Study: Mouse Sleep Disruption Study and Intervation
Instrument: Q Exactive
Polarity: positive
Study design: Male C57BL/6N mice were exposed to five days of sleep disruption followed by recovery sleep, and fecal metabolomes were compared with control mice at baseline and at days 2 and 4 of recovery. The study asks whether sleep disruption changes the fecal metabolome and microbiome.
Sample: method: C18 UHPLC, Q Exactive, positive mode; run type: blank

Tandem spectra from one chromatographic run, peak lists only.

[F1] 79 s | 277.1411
{90.9766, 54} {211.9772, 104} {213.9226, 334} {213.9763, 27} {229.9282, 31} {229.9864, 37} {231.9332, 62} {235.1688, 52} {236.9393, 30} {236.9951, 45} {277.1406, 1000}

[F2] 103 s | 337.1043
{80.9480, 141} {84.9596, 18} {90.9767, 28} {91.9283, 20} {140.0682, 36} {183.1118, 20} {232.9281, 43} {257.8070, 24} {337.1046, 1000}

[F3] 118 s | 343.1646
{80.9476, 24} {81.0701, 27} {89.0597, 38} {95.0160, 49} {105.0336, 392} {132.0444, 1000} {133.0480, 39} {133.0857, 30} {150.0550, 46} {152.9477, 32} {162.9072, 31} {163.0755, 500} {164.0786, 29} {170.9579, 36} {178.0866, 83} {251.0817, 223} {252.0847, 26} {269.0913, 26} {297.1224, 272} {297.8908, 26} {298.1257, 28} {313.7932, 29}

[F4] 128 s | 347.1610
{90.9767, 346} {286.2627, 45} {299.2611, 32} {347.1609, 1000}

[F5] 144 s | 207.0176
{83.0606, 128} {84.9598, 200} {115.9641, 1000} {116.9715, 41} {124.0870, 214} {125.9862, 47} {133.9746, 260} {143.9971, 76} {148.0869, 224} {149.0597, 188} {149.0712, 113} {150.0663, 40} {153.9593, 42} {155.9747, 48} {156.9909, 51} {165.1136, 776} {165.9911, 74} {166.0975, 276} {166.1165, 54} {167.0807, 41} {184.0018, 155} {190.0979, 82}

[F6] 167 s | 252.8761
{104.1068, 16} {172.0867, 12} {184.8889, 1000} {185.8890, 126}

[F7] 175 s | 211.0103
{116.9716, 25} {117.9595, 337} {118.9599, 192} {119.9570, 1000} {120.9654, 41} {135.9701, 55} {136.9714, 25} {137.9676, 280} {139.9880, 21} {149.0595, 53} {150.0661, 216} {151.0703, 122} {152.0069, 48} {153.9593, 148} {155.9748, 142} {160.9832, 60} {168.0768, 732} {169.0802, 70} {169.9840, 88} {178.9902, 90} {186.9971, 23} {187.9948, 124}

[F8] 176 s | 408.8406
{115.9639, 60} {184.0729, 278} {264.2674, 73} {288.8065, 79} {304.8149, 48} {305.8184, 132} {306.8172, 235} {316.8010, 166} {326.7970, 198} {332.8152, 135} {333.8158, 392} {334.8109, 1000} {335.8118, 194} {336.8282, 56} {340.8038, 141} {343.7985, 61} {344.7989, 238} {352.8247, 73} {357.8273, 52} {358.8115, 53} {361.8119, 71} {362.8085, 552}

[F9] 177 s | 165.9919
{83.0605, 51} {84.0445, 28} {84.9379, 16} {84.9598, 289} {102.9482, 27} {102.9563, 36} {102.9702, 45} {107.0603, 36} {115.9641, 75} {116.9720, 48} {124.0869, 1000} {125.0709, 84} {125.0821, 62} {125.0905, 52} {125.9639, 48} {125.9723, 40} {133.9748, 21} {142.9669, 88} {143.9969, 17} {148.0868, 58} {149.0709, 24} {150.0660, 25}
